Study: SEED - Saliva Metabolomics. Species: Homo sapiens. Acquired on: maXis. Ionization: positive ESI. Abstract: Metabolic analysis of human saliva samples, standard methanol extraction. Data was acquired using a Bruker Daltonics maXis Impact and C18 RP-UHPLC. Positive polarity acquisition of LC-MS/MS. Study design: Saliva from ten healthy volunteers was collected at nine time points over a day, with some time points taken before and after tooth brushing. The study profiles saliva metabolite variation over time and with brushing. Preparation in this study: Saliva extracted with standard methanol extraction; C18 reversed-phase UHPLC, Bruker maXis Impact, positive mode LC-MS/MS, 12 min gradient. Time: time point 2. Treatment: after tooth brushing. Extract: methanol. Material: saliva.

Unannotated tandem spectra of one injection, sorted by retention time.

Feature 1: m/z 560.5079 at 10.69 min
**dominant** 560.508
**trace** 80.949, 109.102, 264.276, 267.276, 310.320, 503.295, 557.501, 558.503

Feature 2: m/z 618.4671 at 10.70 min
**dominant** 560.510
**major** 477.995, 540.012, 561.511
**minor** 80.948, 181.087, 309.954, 373.970, 393.977, 455.992, 457.993, 476.003, 558.023, 562.517, 615.542, 615.587

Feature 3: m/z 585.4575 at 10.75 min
**dominant** 585.456
**minor** 80.949, 179.104, 184.895, 529.393, 583.503
**trace** 90.972, 197.078, 209.083, 255.220, 558.017, 583.441

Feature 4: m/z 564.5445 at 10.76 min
**dominant** 262.257
**major** 263.259, 280.267
**minor** 95.087, 209.120, 237.115, 250.254, 264.265, 267.272, 281.271, 282.282, 299.310, 310.316, 561.401, 561.521

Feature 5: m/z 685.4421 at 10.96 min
**dominant** 685.442
**trace** 562.522

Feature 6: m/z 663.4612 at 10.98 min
**dominant** 495.271, 551.334
**major** 439.209, 496.274, 552.337, 607.398, 608.401
**minor** 383.147, 440.212, 497.277, 553.340, 663.459

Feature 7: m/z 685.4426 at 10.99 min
**dominant** 685.442

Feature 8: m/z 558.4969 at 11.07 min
**dominant** 558.495
**minor** 295.154, 306.286, 487.386, 540.476, 541.489, 555.339

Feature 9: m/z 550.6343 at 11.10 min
**dominant** 550.633
**minor** 548.617
**trace** 282.278, 298.344, 299.365, 493.265, 547.387

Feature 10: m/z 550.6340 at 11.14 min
**dominant** 550.633
**minor** 548.620
**trace** 123.043, 137.059, 223.096, 267.125, 284.296, 547.315

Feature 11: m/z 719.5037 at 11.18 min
**dominant** 661.543
**major** 80.948, 461.365, 662.549
**minor** 82.948, 95.084, 439.383, 462.362, 656.606, 658.473, 658.589, 663.555, 716.636, 717.565, 717.611, 717.651

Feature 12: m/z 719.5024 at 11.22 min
**dominant** 661.544
**major** 80.948, 662.542
**minor** 123.043, 439.381, 461.369, 462.373, 650.586, 656.599, 663.552, 716.593, 716.664, 717.613

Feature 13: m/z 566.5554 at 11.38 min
**dominant** 264.271
**major** 252.271, 265.274, 282.281
**minor** 236.239, 283.282, 310.313, 548.547

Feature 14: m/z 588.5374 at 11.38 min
**dominant** 588.539
**minor** 137.059, 585.522, 586.529
**trace** 193.089, 218.918, 251.129

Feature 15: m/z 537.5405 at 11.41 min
**dominant** 282.282
**major** 281.298, 283.285, 299.308
**minor** 300.312
